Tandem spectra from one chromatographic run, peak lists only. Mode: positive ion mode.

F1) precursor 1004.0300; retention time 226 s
Product m/z:
274.9748 325.2060 380.7384 875.8936 943.9928 944.1986 944.9692 945.0055 945.9927 965.5815
int:
15 29 19 21 100 17 21 21 15 17

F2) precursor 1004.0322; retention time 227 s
Product m/z:
305.1743 320.1345 321.2151 378.8450 442.0377 457.1116 559.2345 943.8890 943.9948 944.0727
int:
14 16 16 15 13 14 17 18 100 15

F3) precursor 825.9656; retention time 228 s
Product m/z:
311.1624 319.9330 344.1822 345.1895 369.0712 397.2570 538.2974 626.3710 725.4212 825.9679
int:
24 24 58 22 26 22 23 26 97 100

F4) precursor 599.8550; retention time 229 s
Product m/z:
195.0759 230.1145 279.1659 331.1593 342.1840 376.2387 473.2346 473.2779 474.2874 572.3446
int:
11 19 13 17 9 12 9 100 27 15

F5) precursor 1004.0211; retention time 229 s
Product m/z:
326.2085 340.1680 360.1979 372.1628 389.0865 472.8870 642.1439 943.9906 944.9707 1001.4310
int:
16 16 18 18 17 20 18 100 29 16

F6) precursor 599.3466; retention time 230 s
Product m/z:
230.1090 231.1338 315.1713 326.2112 342.1824 473.2308 473.2714 474.2674 534.2959 582.3340
int:
22 18 18 19 27 22 100 26 20 20

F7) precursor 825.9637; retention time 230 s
Product m/z:
232.9060 269.2151 288.1405 374.1539 469.9294 472.1945 554.7405 582.9446 773.4297 825.9633
int:
23 17 17 15 31 15 19 15 18 100

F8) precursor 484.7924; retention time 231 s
Product m/z:
86.0948 132.1002 197.1267 199.1071 298.1756 342.1814 346.2097 397.2386 473.2712 474.2766
int:
38 77 30 29 30 34 36 24 100 23

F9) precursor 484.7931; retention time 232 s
Product m/z:
86.0955 132.1001 198.1349 279.1743 296.1967 298.1724 345.7055 397.2480 398.2468 473.2795
int:
24 100 24 21 35 38 36 29 26 33

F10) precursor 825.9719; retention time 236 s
Product m/z:
155.0749 217.1159 265.9124 317.9444 339.9016 342.1545 454.2921 579.9514 631.0836 825.9638
int:
33 24 31 22 30 24 30 23 27 100

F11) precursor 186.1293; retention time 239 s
Product m/z:
127.1013 146.0986 163.1087 164.1164 181.1230 186.1287
int:
24 19 100 29 40 66

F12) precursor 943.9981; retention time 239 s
Product m/z:
217.1295 256.9497 299.9305 342.1781 345.1782 381.2080 545.9250 730.3387 760.5128 943.9896
int:
14 11 11 11 11 16 11 12 13 100

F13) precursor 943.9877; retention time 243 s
Product m/z:
175.9875 215.0744 272.0763 323.0493 338.8810 439.2028 453.2410 472.2220 882.0844 943.9948
int:
15 20 13 11 18 12 11 11 14 100

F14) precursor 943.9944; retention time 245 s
Product m/z:
259.1187 278.1948 316.9417 344.1617 346.8608 379.2397 687.2203 714.0212 905.4714 943.9955
int:
17 30 17 16 23 17 17 18 17 100

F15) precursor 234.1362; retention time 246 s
Product m/z:
91.0539 105.0723 156.0858 178.0794 191.0832 193.0942 203.0877 205.1083 218.1055 234.1362
int:
31 14 12 15 17 14 16 14 29 100

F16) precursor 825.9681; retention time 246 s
Product m/z:
217.1303 247.9012 247.9296 284.8913 348.9702 351.9520 389.1765 581.9335 693.9744 825.9696
int:
17 15 16 16 14 16 17 15 18 100

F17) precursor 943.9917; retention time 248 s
Product m/z:
226.1308 278.1858 393.0568 425.2275 473.2647 563.9839 590.3202 685.2960 808.4635 943.9824
int:
10 14 12 15 10 12 11 9 13 100

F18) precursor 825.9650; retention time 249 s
Product m/z:
190.0224 200.9077 256.9770 300.1056 319.9379 336.8881 339.9340 752.0149 780.3607 825.9713
int:
22 28 27 23 48 24 27 24 23 100

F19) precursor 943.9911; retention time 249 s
Product m/z:
197.1256 263.0129 271.0589 442.0922 549.2848 599.8062 642.3232 710.9786 863.4744 943.9897
int:
8 10 9 8 10 7 8 9 8 100

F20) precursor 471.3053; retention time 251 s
Product m/z:
102.0903 183.0638 214.9428 221.0646 386.9007 410.8739 450.8246 451.1790 471.3000
int:
14 5 14 16 13 7 14 12 100

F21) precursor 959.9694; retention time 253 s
Product m/z:
209.0783 217.1056 351.0850 378.8368 615.2245 624.4407 630.9696 715.0207 940.9929 959.9609
int:
23 20 21 15 15 20 22 14 14 100

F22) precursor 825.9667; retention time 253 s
Product m/z:
245.8789 263.9049 321.1609 448.9264 567.2554 579.9380 580.2769 608.3831 693.8545 825.9734
int:
10 16 12 11 11 9 11 12 12 100

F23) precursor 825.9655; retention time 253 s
Product m/z:
161.0745 212.1411 247.8950 357.9106 396.1558 467.9220 473.2932 538.9544 581.9378 825.9697
int:
17 15 14 17 22 14 16 14 23 100

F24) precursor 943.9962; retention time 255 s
Product m/z:
260.9525 344.1805 405.1826 539.2162 573.9981 683.8563 809.0273 814.4280 915.4634 943.9854
int:
16 8 12 8 8 9 8 8 9 100

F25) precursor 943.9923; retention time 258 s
Product m/z:
418.2262 465.0967 472.2295 487.1946 579.3624 701.2161 765.8590 882.4493 885.7618 943.9877
int:
6 5 4 7 5 4 8 5 4 100

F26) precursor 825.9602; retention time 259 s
Product m/z:
166.9475 222.9570 345.9182 357.8790 357.9150 358.2050 579.9312 588.7658 823.4711 825.9725
int:
21 14 16 17 14 14 15 13 15 100

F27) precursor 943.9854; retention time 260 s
Product m/z:
242.9096 280.1540 297.0164 298.8744 319.1901 455.2344 684.8350 794.7480 886.9008 943.9879
int:
11 13 8 8 9 8 10 7 10 100

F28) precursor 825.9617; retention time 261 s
Product m/z:
173.1281 236.9575 245.8898 451.4891 469.9529 507.0863 519.1286 581.9248 657.9814 825.9604
int:
22 26 34 20 26 22 19 22 20 100

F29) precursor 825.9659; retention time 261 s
Product m/z:
201.1107 232.9245 243.0830 262.8855 299.9252 355.9180 450.9099 553.5137 579.9156 825.9608
int:
24 17 24 18 19 20 21 20 21 100

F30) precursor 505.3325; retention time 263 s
Product m/z:
267.1676 329.1681 331.1957 339.2236 361.1344 430.2231 436.8625 478.5543 484.0030 505.3356
int:
8 6 9 10 8 11 6 5 8 100

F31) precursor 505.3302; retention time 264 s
Product m/z:
172.0597 181.1181 190.9904 222.1903 281.1397 285.1817 290.8520 326.0054 485.2273 505.3351
int:
7 3 7 5 2 5 4 4 5 100

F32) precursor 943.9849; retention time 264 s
Product m/z:
235.0075 380.8716 411.2346 452.8166 559.0540 567.0490 686.9423 772.0964 858.0078 943.9880
int:
12 9 15 10 9 10 14 9 11 100

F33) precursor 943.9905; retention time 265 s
Product m/z:
383.0641 408.1645 454.2217 540.3257 546.8553 562.9990 675.9617 844.9189 895.0381 943.9971
int:
11 5 8 5 7 7 8 9 7 100

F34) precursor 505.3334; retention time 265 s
Product m/z:
81.0347 248.8838 313.1844 314.1668 406.1852 429.0633 436.8693 443.8000 483.0091 505.3401
int:
6 3 5 6 5 3 4 3 7 100

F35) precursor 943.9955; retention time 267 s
Product m/z:
95.0013 207.1082 224.1441 313.1180 502.8129 527.2055 660.7152 709.3064 904.8000 943.9869
int:
10 5 7 5 9 7 4 11 6 100

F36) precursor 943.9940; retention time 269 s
Product m/z:
194.0012 263.1538 314.1331 325.1199 579.0369 697.3428 700.9595 734.9483 877.3531 943.9938
int:
8 15 8 8 8 8 8 8 7 100

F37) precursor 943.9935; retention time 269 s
Product m/z:
246.9924 364.1617 390.9789 551.1091 601.6603 638.7382 817.0329 818.4313 883.6288 943.9808
int:
7 7 8 6 6 9 10 7 8 100

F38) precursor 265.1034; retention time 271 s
Product m/z:
123.1181 207.0309 245.2252 265.1012
int:
8 9 13 100

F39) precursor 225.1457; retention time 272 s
Product m/z:
123.0828 186.9912 225.1469
int:
8 10 100

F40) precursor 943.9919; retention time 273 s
Product m/z:
126.0930 155.0694 319.2312 382.0020 410.0222 418.9838 801.1499 801.3479 875.8569 943.9971
int:
7 7 12 7 9 5 5 5 5 100

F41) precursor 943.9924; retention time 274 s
Product m/z:
155.0625 256.1119 296.9690 316.9401 425.1417 460.6651 523.4709 604.4469 730.7573 943.9911
int:
9 7 6 8 7 9 10 7 11 100

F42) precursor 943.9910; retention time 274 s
Product m/z:
206.1075 346.2111 433.1519 552.9623 647.0060 657.9965 681.2070 693.3296 794.8721 943.9917
int:
11 4 6 3 6 5 8 11 7 100

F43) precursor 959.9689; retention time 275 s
Product m/z:
99.0417 411.9583 454.9261 616.6987 695.9689 769.9692 800.7418 840.0744 898.8997 957.9854
int:
76 100 77 64 47 47 83 57 48 48

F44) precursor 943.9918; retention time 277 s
Product m/z:
173.0741 205.1067 272.1248 273.0920 537.1777 649.3174 679.4140 882.8751 884.9081 943.9991
int:
4 4 4 4 6 4 5 6 4 100

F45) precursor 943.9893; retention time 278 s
Product m/z:
120.0749 189.0872 321.0782 345.1458 375.2148 411.9165 547.9404 698.9840 717.1688 943.9937
int:
7 6 5 5 8 8 5 6 7 100

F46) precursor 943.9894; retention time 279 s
Product m/z:
111.0443 143.0604 237.0433 249.1186 266.1090 421.3304 477.0622 824.6630 941.3832 943.9788
int:
6 8 6 11 9 10 14 7 7 100

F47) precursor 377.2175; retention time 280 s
Product m/z:
192.9165 219.0901 252.8822 254.1892 277.1774 280.2325 281.0926 318.8601 355.1654 377.2181
int:
11 11 11 12 10 14 8 9 10 100

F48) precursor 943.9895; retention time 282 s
Product m/z:
111.1193 129.0497 155.0570 229.1920 243.0472 257.0711 343.2373 441.3855 902.9097 944.0031
int:
7 8 8 10 7 8 8 13 7 100

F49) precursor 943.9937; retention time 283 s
Product m/z:
203.1776 221.1878 333.1598 339.0916 423.3600 441.3777 599.3874 782.4603 798.4806 943.9942
int:
12 11 11 16 44 45 15 12 14 100

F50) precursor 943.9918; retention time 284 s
Product m/z:
111.0817 235.2044 258.1199 309.1147 321.0824 341.2449 347.8881 441.3698 442.3604 943.9982
int:
8 8 8 18 8 8 10 26 8 100

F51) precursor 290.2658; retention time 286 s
Product m/z:
226.9721 238.9451 243.2453 246.9232 249.1006 255.1483 272.0423 273.2682 290.2681
int:
6 14 17 9 13 15 33 16 100

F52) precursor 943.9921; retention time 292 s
Product m/z:
248.0156 301.9362 455.8771 458.1151 588.9258 647.0376 786.9725 809.9826 815.4039 943.9998
int:
7 10 11 10 11 9 8 8 11 100

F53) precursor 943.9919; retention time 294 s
Product m/z:
261.0929 297.1201 370.7502 421.3550 456.1965 474.0828 601.1531 723.9916 805.0697 943.9933
int:
10 6 9 11 7 5 5 6 5 100

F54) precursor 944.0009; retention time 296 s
Product m/z:
155.0772 203.1688 256.2594 329.1339 498.0884 623.1632 700.3682 829.3098 923.0511 943.9968
int:
13 14 10 12 10 11 12 11 8 100

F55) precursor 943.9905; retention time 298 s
Product m/z:
208.9839 341.3034 365.0570 566.9534 668.9507 770.9991 909.8617 943.9998
int:
7 7 10 9 11 5 5 100

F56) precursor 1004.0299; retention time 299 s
Product m/z:
159.0897 415.2936 427.1020 428.2524 453.0169 542.3547 943.9838 944.9980 946.0103
int:
9 4 5 11 5 7 100 22 7

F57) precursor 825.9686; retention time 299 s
Product m/z:
253.1288 266.8710 358.8694 400.0157 481.0286 586.9608 675.9652 677.9833 713.0382 825.9626
int:
14 13 14 14 13 14 18 17 16 100

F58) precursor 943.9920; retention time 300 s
Product m/z:
111.0403 290.9663 321.9262 322.1862 413.2601 473.2668 616.2112 647.7999 880.8928 943.9999
int:
16 13 12 16 11 9 7 15 16 100

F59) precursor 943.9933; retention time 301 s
Product m/z:
217.0922 288.0446 367.1672 391.1725 477.2080 495.1815 536.1063 545.9655 799.3458 943.9885
int:
10 6 11 10 9 6 10 6 6 100

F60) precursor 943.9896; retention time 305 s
Product m/z:
233.0968 368.2157 389.1542 397.1644 559.2742 584.7451 694.9305 703.1613 789.2060 943.9930
int:
13 12 10 7 5 5 7 8 10 100

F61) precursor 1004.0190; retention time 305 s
Product m/z:
231.0616 257.1860 280.8973 424.2099 832.7665 854.8144 900.2220 944.0012 945.0117 945.7902
int:
11 7 11 10 8 5 5 100 13 8

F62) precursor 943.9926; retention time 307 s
Product m/z:
166.0253 320.0138 405.0173 524.2477 525.5740 677.3852 749.8536 755.2853 767.0413 943.9915
int:
9 6 8 6 10 14 10 8 10 100

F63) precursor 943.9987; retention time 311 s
Product m/z:
199.0886 250.8036 384.8219 404.9846 408.2124 466.7776 567.0209 710.8852 911.2216 943.9993
int:
5 9 5 8 6 5 6 5 6 100

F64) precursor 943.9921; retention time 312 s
Product m/z:
437.1827 438.1987 440.2032 514.2555 642.8566 740.0145 794.8838 883.9288 923.0109
int:
100 59 36 48 56 29 40 15 15

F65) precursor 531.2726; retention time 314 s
Product m/z:
91.0538 105.0777 119.0840 120.0885 133.0620 135.0768 263.1266 307.1228 397.1970 531.2749
int:
8 5 100 15 9 6 21 6 13 26

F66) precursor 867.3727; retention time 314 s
Product m/z:
437.1884 453.1644 454.1686 455.1638
int:
4 100 31 16

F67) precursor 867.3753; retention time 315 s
Product m/z:
211.0303 294.8103 316.8390 437.1815 446.9066 453.1649 454.1290 454.1731 455.1752
int:
4 5 5 5 8 100 4 28 10

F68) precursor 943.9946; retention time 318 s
Product m/z:
279.1210 337.2393 347.1779 437.1857 466.0370 681.1017 845.4205 902.8444 906.9270 944.0002
int:
12 7 7 9 8 7 13 8 9 100

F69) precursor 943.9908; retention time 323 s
Product m/z:
291.1416 327.1545 502.8004 537.0255 590.3393 606.0725 804.9952 881.3152 896.0105 943.9864
int:
11 6 10 6 4 7 5 5 8 100

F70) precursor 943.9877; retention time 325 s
Product m/z:
156.0659 223.1536 371.3212 467.8752 539.2081 735.1728 762.9771 901.9592 902.0005 943.9969
int:
8 8 10 6 8 6 6 11 6 100

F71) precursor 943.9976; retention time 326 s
Product m/z:
323.1860 323.2889 336.2580 339.2289 492.1813 519.4672 647.0728 673.0355 887.9885 943.9848
int:
2 3 12 15 4 16 6 8 12 100

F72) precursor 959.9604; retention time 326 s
Product m/z:
337.1032 381.6771 664.3410 782.8427 825.9834 845.0749 860.7663 959.9679
int:
9 5 7 20 14 4 5 100

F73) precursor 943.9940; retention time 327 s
Product m/z:
317.1733 347.0825 358.1465 377.8828 393.9572 435.1657 488.8522 904.2420 906.9847 943.9830
int:
5 9 6 6 12 4 6 4 3 100

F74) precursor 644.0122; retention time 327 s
Product m/z:
145.0464 163.0620 193.0843 299.2546 300.2627 309.2304 317.0487 317.2658 318.2679 644.0207
int:
9 8 7 45 7 7 7 100 10 24

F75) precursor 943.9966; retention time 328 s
Product m/z:
306.0408 426.0314 572.9838 663.3356 669.0035 783.0647 902.0623 943.9854
int:
11 12 18 7 12 7 6 100

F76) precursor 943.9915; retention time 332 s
Product m/z:
325.2012 481.1740 558.7818 618.3545 676.0999 843.6985 865.9041 874.9486 910.9496 943.9922
int:
12 10 9 9 8 9 9 8 7 100

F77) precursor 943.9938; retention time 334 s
Product m/z:
221.1063 302.8713 420.0865 483.2933 486.7469 579.9027 648.1334 871.8219 881.0283 943.9922
int:
9 11 3 7 6 4 7 5 7 100

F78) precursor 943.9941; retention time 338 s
Product m/z:
268.0587 300.2468 333.9739 390.8078 503.2702 842.0879 877.0419 885.5840 905.5508 943.9900
int:
12 9 12 9 10 9 9 9 9 100

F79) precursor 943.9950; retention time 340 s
Product m/z:
260.9353 408.1555 447.3104 615.7215 665.2373 701.0399 944.0038
int:
13 8 7 9 4 11 100

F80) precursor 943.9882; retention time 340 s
Product m/z:
202.1291 286.1868 312.1565 326.7361 382.0705 435.1637 451.0819 560.1627 826.8093 943.9919
int:
7 11 8 8 9 10 11 12 8 100

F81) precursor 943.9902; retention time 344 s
Product m/z:
297.0084 301.0526 514.8149 599.2014 617.9432 686.1802 820.3484 923.6745 940.5167 943.9931
int:
9 8 10 10 10 13 9 5 7 100

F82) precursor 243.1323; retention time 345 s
Product m/z:
164.1617 165.0856 178.9998 219.0131 243.1346
int:
21 12 16 15 100

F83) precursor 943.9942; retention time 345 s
Product m/z:
191.0893 236.9733 431.0288 705.9596 714.2175 734.0333 762.0073 790.9665 922.1070 943.9941
int:
12 9 12 12 9 19 10 14 10 100

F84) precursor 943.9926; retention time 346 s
Product m/z:
250.9035 313.0767 372.1400 387.0274 423.1870 519.2390 579.3676 776.8369 923.3023 943.9905
int:
14 31 10 7 7 18 12 8 12 100

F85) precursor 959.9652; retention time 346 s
Product m/z:
402.9099 451.7858 555.8170 588.5539 796.5204 825.9467 903.0500 915.9276 957.9838 959.9788
int:
17 11 18 13 8 22 5 14 12 100

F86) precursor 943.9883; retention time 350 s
Product m/z:
160.9789 332.9247 395.2006 696.6612 761.4454 801.4238 803.7209 847.4795 875.4802
int:
30 67 65 100 44 54 50 65 72

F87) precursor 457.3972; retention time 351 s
Product m/z:
120.0658 120.1205 176.0217 342.2070 398.3369 429.1742 442.1642 457.3981
int:
4 3 7 14 24 8 7 100

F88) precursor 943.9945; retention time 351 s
Product m/z:
235.1604 347.9725 477.2153 650.1644 705.9122 745.0072 772.7740 907.3378 921.9243 943.9938
int:
13 12 8 10 12 8 13 12 15 100

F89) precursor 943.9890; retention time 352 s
Product m/z:
307.0017 319.0204 378.8871 399.1622 667.1259 700.7308 943.9807
int:
6 11 10 6 3 5 100

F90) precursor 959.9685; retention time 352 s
Product m/z:
270.1331 287.8548 337.1169 345.9471 409.0923 754.4705 810.9598 957.9738 958.0682 959.9819
int:
14 4 16 8 23 6 8 19 8 100

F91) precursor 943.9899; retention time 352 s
Product m/z:
278.1015 348.8466 443.1223 532.7743 708.9849 851.3209 852.9944 861.0270 922.0191 943.9821
int:
10 13 11 10 10 12 9 11 13 100

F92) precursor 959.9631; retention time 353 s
Product m/z:
247.1692 259.9590 434.2379 614.7090 630.7958 644.9987 673.9015 734.8888 924.9040 959.9755
int:
20 9 18 18 11 18 13 13 9 100

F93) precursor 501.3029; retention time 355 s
Product m/z:
181.0696 364.8195 443.2475 463.0011 484.1357 501.3067
int:
14 10 11 19 13 100

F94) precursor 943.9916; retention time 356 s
Product m/z:
249.2420 297.8988 303.0114 327.8598 487.1348 631.3052 812.9650 873.5654 943.9896
int:
4 12 16 6 6 16 11 22 100

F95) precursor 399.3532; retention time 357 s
Product m/z:
84.0802 201.0717 202.8967 296.2820 325.1393 337.3308 340.8714 356.7852 374.1929 396.9840
int:
95 98 84 49 85 98 80 80 55 100

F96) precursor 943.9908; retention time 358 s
Product m/z:
163.0831 236.0807 455.1002 476.1591 502.7814 599.2412 757.3049 860.0320 892.8005 943.9932
int:
16 15 9 10 10 8 4 8 6 100

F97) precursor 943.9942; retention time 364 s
Product m/z:
203.0551 256.8822 461.1906 538.0141 680.9115 887.9921 893.7357 909.3066 943.9939
int:
6 8 5 3 5 2 7 3 100

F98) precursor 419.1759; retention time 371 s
Product m/z:
139.1050 175.0389 285.1107 419.1794
int:
22 16 5 100

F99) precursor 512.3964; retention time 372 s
Product m/z:
133.0924 140.9041 218.9585 294.1813 312.2826 313.8640 447.8603 453.1609 467.2579 512.3928
int:
21 15 13 9 46 15 15 19 17 100

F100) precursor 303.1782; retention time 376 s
Product m/z:
136.9914 152.9993 221.0964 237.0788 259.2476 284.2060 301.1402 303.1776
int:
12 13 20 12 8 7 10 100

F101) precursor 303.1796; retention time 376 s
Product m/z:
171.0150 176.8691 179.1013 203.0886 279.8999 301.0870 301.1389 303.1765
int:
32 11 14 12 11 8 46 100

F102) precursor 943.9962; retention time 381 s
Product m/z:
408.1964 411.0419 414.9156 537.0793 631.2726 842.3621 861.4768 895.0438 941.6619 943.9921
int:
7 13 13 19 7 9 9 13 6 100

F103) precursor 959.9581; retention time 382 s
Product m/z:
331.9085 359.1181 435.0272 474.0813 505.0790 731.9871 809.0104 858.4341 919.1664 957.9962
int:
94 80 88 73 75 100 65 82 96 84

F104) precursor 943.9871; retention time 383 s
Product m/z:
163.1423 300.2321 300.2494 322.0940 422.7954 516.6972 519.0071 533.1601 787.4122 943.9850
int:
12 11 9 13 11 8 6 8 8 100

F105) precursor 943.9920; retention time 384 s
Product m/z:
278.9583 451.1948 644.0067 721.0366 740.9882 916.0184 918.0696 943.9839
int:
8 8 9 13 11 11 10 100

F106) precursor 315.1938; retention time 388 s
Product m/z:
182.9122 243.8745 257.1007 277.2118 281.2409 295.2746 296.9868 313.1667 313.2573 315.1918
int:
11 11 12 9 17 8 9 4 9 100

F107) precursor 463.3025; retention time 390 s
Product m/z:
179.1011 206.9566 280.9212 307.1117 337.1597 407.3600 420.9610 430.2029 461.2575
int:
100 61 65 88 98 86 41 57 71

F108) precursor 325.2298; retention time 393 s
Product m/z:
265.1809 265.2625 279.9193 285.2743 321.2794 323.2467 323.7117 325.2321
int:
11 11 10 28 10 14 6 100

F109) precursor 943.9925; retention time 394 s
Product m/z:
281.8660 336.3757 375.2459 438.1023 445.8238 483.1227 630.7110 698.4588 897.0930 943.9857
int:
11 7 8 10 19 9 10 10 8 100

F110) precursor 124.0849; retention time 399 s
Product m/z:
124.0395 124.0852
int:
10 100

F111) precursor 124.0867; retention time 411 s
Product m/z:
115.8645 124.0843
int:
11 100

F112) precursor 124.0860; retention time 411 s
Product m/z:
124.0327 124.0851 124.5581
int:
15 100 4

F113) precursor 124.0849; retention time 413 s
Product m/z:
123.0878 124.0868 124.1146
int:
12 100 5

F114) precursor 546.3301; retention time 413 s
Product m/z:
209.0858 263.0457 319.1023 375.1221 375.1752 376.1691 431.2267 432.2370 487.2932 488.2954
int:
8 55 18 14 63 27 38 11 100 54

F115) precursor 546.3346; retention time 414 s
Product m/z:
263.0421 277.0999 308.2198 319.1068 346.1900 375.1628 376.1648 431.2294 487.2885 488.3138
int:
45 17 17 25 18 73 53 49 100 31

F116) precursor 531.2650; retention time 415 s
Product m/z:
267.2259 311.2927 316.1495 355.2856 431.2402 432.2180 461.8629 487.3207 488.3055 531.2582
int:
9 8 7 7 8 10 5 7 13 100

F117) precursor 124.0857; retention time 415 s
Product m/z:
124.0868
int:
100

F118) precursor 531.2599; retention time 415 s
Product m/z:
265.0233 320.1079 375.1530 376.1822 431.2330 432.1780 452.8938 487.2933 509.0480 531.2629
int:
9 10 12 8 15 10 5 11 9 100

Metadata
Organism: Staphylococcus aureus
Instrument: maXis
Clinical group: atopic dermatitis
Material: bacterial isolate extract
Extract: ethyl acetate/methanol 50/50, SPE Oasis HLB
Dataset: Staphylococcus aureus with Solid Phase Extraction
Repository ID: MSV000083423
